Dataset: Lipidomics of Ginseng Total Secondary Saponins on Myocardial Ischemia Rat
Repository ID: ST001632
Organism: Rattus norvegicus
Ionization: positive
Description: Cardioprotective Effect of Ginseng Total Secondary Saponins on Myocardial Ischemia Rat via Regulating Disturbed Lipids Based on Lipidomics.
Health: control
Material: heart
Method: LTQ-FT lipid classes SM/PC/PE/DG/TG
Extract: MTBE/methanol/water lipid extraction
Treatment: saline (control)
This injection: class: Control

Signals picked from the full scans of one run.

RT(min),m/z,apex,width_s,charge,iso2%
12.46,577.519,7.6e4,6,-,-
12.47,796.584,3.6e5,4,1,-
12.47,716.522,3.3e5,4,1,-
12.47,766.537,1.7e5,5,1,-
12.47,746.569,1.1e5,4,-,-
12.47,749.531,5.8e4,8,-,-
12.50,768.589,1.1e5,5,-,-
12.53,834.600,2.1e6,5,1,14
12.53,772.584,4.6e5,5,1,-
12.53,742.538,4.0e5,5,1,-
12.53,417.300,6.4e4,4,-,-
12.59,734.568,1.8e6,4,1,10
12.59,731.605,3.6e5,4,1,-
12.61,760.584,2.8e6,5,1,11
12.61,836.616,2.7e5,6,1,-
12.65,810.599,3.6e6,7,1,14
12.68,792.553,4.2e5,9,1,-
12.68,405.300,9.8e4,8,-,-
12.68,811.571,4.8e4,6,-,-
12.71,786.537,6.3e4,5,-,-
12.71,786.636,5.0e4,6,-,-
12.74,786.599,6.2e6,7,1,11
12.76,787.642,3.2e4,5,-,-
12.79,634.540,6.7e5,4,1,-
12.79,794.569,8.2e4,4,-,-
12.80,812.616,5.7e5,6,1,-
12.80,837.618,6.5e4,5,-,-
12.83,768.553,9.2e5,6,1,12
12.83,824.615,2.2e5,5,1,-
12.83,774.600,1.6e5,6,1,-
12.83,720.589,7.2e4,7,-,-
12.86,718.537,1.2e6,10,1,10
12.88,838.631,3.9e5,5,1,-
12.89,744.553,1.0e6,5,1,8
12.89,800.615,3.7e5,5,1,-
12.89,746.605,1.1e5,5,1,-
12.91,794.569,8.2e4,5,-,-
12.92,782.567,7.3e4,11,-,-
12.94,762.600,5.9e5,4,1,-
12.97,788.615,5.6e6,6,1,11
